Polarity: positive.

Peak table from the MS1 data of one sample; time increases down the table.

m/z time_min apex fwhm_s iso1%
389.267 6.52 2.2e3 3 -
572.370 6.53 3.1e3 3 -
223.987 6.53 1.9e3 16 -
271.151 6.53 1.9e3 5 -
257.975 6.53 2.7e3 9 -
732.552 6.53 1.9e3 16 -
409.112 6.53 1.8e3 4 -
363.318 6.54 4.2e3 3 29
300.991 6.54 7.0e3 4 17
273.914 6.54 3.1e3 3 -
354.280 6.54 2.3e3 3 36
362.912 6.54 1.6e3 4 -
606.549 6.55 2.0e3 3 -
266.935 6.55 2.0e3 3 -
247.891 6.55 1.8e3 2 -
808.582 6.55 1.7e3 27 -
301.140 6.55 7.5e3 5 -
148.087 6.55 1.8e3 37 -
399.175 6.56 7.1e3 3 -
259.153 6.56 2.8e3 3 -
367.283 6.56 2.4e3 6 -
236.999 6.56 2.0e3 9 -
371.103 6.56 1.9e3 4 -
219.896 6.56 1.7e3 19 -
229.942 6.56 1.6e3 31 -
508.303 6.56 3.2e3 3 -
445.174 6.56 2.1e3 3 -
371.098 6.56 2.0e3 3 -
355.068 6.56 1.8e3 3 -
509.297 6.57 1.7e3 4 -
465.256 6.57 1.6e3 3 -
414.359 6.58 2.9e3 4 33
223.987 6.58 2.1e3 11 -
359.238 6.58 1.8e3 9 -
273.917 6.59 3.4e3 2 -
233.077 6.59 1.5e3 8 -
266.929 6.60 1.9e3 3 -
236.073 6.60 1.6e3 4 -
824.538 6.61 3.3e3 3 37
705.588 6.61 2.0e3 6 -
271.158 6.62 1.7e3 2 -
273.663 6.63 2.8e3 3 -
240.965 6.63 1.6e3 5 -
278.027 6.63 1.6e3 31 -
464.315 6.63 1.0e4 4 20
326.378 6.63 4.2e3 3 26
229.139 6.63 3.3e3 5 -
508.376 6.64 1.0e4 3 24
464.311 6.64 9.4e3 3 -
272.933 6.64 6.7e3 15 -
413.272 6.64 3.2e3 9 -
166.103 6.64 1.7e3 7 -
780.509 6.64 5.8e3 3 42
168.024 6.64 2.4e3 26 -
548.372 6.64 1.9e3 3 -
220.023 6.65 1.6e3 8 -
282.903 6.65 4.1e3 10 -
360.361 6.66 4.4e3 3 -
365.133 6.66 2.2e3 6 -
414.357 6.66 8.2e3 3 26
266.935 6.66 2.2e3 9 -
440.409 6.66 1.6e3 3 -
249.915 6.66 1.6e3 3 -
736.482 6.67 8.4e3 3 35
297.240 6.67 4.3e3 5 -
225.914 6.67 4.6e3 3 -
341.265 6.67 3.4e3 5 -
737.485 6.67 2.8e3 3 -
522.370 6.67 2.8e3 4 32
746.599 6.67 2.2e3 7 -
318.876 6.68 1.6e3 27 -
343.286 6.68 3.3e3 19 -
510.354 6.68 3.0e3 3 -
218.148 6.68 2.3e3 3 -
236.999 6.68 1.8e3 10 -
653.330 6.68 1.8e3 4 -
168.023 6.69 2.2e3 3 -
280.160 6.69 4.0e3 2 -
82.019 6.69 2.9e3 3 -
472.366 6.69 2.5e3 3 -
766.532 6.69 1.9e3 6 34
369.089 6.69 1.8e3 3 -
359.238 6.70 2.0e3 8 -
692.458 6.70 7.6e3 3 33
229.139 6.70 3.3e3 5 -
311.272 6.70 2.2e3 2 -
389.217 6.70 2.0e3 4 -
298.166 6.70 1.9e3 3 -
399.259 6.70 1.6e3 7 -
350.325 6.71 9.4e3 3 20
343.225 6.71 5.2e3 2 25
394.351 6.71 3.7e3 3 -
229.142 6.71 3.4e3 3 -
368.352 6.71 3.3e3 3 -
722.504 6.71 3.0e3 5 46
339.159 6.71 2.1e3 3 -
734.568 6.71 1.8e3 30 -
271.158 6.71 1.6e3 3 -
366.321 6.72 2.7e3 3 -
399.267 6.72 1.7e3 3 -
